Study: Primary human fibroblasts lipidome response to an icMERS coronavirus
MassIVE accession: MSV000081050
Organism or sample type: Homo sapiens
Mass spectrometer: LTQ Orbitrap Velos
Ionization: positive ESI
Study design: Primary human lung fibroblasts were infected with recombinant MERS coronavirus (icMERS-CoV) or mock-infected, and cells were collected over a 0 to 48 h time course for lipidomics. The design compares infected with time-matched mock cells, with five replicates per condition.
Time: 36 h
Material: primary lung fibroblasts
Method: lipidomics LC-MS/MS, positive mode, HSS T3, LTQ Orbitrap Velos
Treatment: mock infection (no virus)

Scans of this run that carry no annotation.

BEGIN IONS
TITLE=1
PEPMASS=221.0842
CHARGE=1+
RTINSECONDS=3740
73.050 373
95.032 51
106.053 117
109.085 39
113.108 61
117.046 600
123.094 94
129.074 669
133.065 84
143.027 70
159.040 98
161.058 506
164.910 192
176.050 129
178.163 260
179.100 148
179.891 256
185.135 118
193.129 484
203.124 999
204.143 64
207.027 274
209.040 81
END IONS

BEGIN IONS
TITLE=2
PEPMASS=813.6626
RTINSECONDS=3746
184.048 999
185.012 104
628.717 64
629.734 75
630.734 32
651.842 106
672.822 48
752.664 84
753.699 529
754.673 184
794.849 27
795.844 98
END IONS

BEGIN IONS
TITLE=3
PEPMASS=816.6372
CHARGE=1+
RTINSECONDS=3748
184.048 999
185.020 284
185.995 84
631.710 77
757.665 245
773.733 31
798.945 50
END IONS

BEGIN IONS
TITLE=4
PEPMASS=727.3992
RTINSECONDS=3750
253.319 22
333.405 208
335.401 136
340.124 157
341.129 101
342.009 216
351.378 909
352.389 444
353.390 602
708.761 72
710.298 999
727.402 43
END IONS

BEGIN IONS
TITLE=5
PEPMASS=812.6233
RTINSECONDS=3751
183.990 434
184.949 22
627.671 34
628.637 151
629.625 52
650.730 29
751.683 97
752.614 999
753.596 315
793.739 26
794.712 26
END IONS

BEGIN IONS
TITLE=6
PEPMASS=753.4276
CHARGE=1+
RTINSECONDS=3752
163.976 26
361.312 125
362.352 105
364.289 97
365.326 63
389.350 25
392.342 537
393.320 242
414.329 122
415.397 26
441.417 22
442.376 22
459.431 25
589.729 33
606.797 47
611.684 59
612.673 74
627.680 84
628.644 718
629.696 299
655.717 30
693.656 47
694.656 85
709.638 999
710.632 505
734.757 105
735.683 135
END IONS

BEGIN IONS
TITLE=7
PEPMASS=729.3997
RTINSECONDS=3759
184.168 49
224.257 22
324.308 20
339.755 59
341.158 42
341.986 159
343.163 65
344.143 23
390.412 54
391.433 97
393.447 29
455.494 32
485.773 24
527.644 24
545.589 39
597.695 25
630.775 21
642.650 29
669.710 124
670.655 96
685.739 86
686.714 74
693.992 36
697.988 23
709.787 22
710.927 146
712.214 999
713.010 35
END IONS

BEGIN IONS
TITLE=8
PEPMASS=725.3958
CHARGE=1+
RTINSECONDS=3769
333.394 312
340.045 269
350.774 63
351.406 999
601.706 41
706.421 36
707.288 52
708.435 553
END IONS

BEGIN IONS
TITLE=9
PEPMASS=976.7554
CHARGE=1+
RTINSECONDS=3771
632.793 115
633.754 211
634.770 307
651.804 26
652.834 79
796.841 23
958.889 999
959.724 24
END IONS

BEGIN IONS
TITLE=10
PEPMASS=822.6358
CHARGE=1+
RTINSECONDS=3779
184.002 999
184.818 20
639.700 43
681.667 92
762.767 197
763.694 411
779.631 119
END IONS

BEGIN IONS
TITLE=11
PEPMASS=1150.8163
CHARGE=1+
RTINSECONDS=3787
292.255 172
416.760 89
468.689 100
485.517 190
514.527 77
521.505 156
548.604 53
635.852 192
750.648 74
768.758 164
772.610 123
786.859 60
808.878 71
832.868 74
838.769 60
850.783 257
872.993 76
897.052 187
901.885 128
954.970 71
970.993 71
982.898 60
1009.717 104
1019.194 210
1023.431 127
1048.975 375
1063.365 148
1064.783 75
1085.881 54
1089.271 186
1108.226 168
1114.905 227
1119.151 201
1132.818 999
1133.487 90
1150.827 714
END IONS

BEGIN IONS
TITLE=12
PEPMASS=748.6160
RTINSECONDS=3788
184.000 999
185.023 213
186.029 74
364.325 84
385.314 23
607.690 294
624.693 50
730.709 24
END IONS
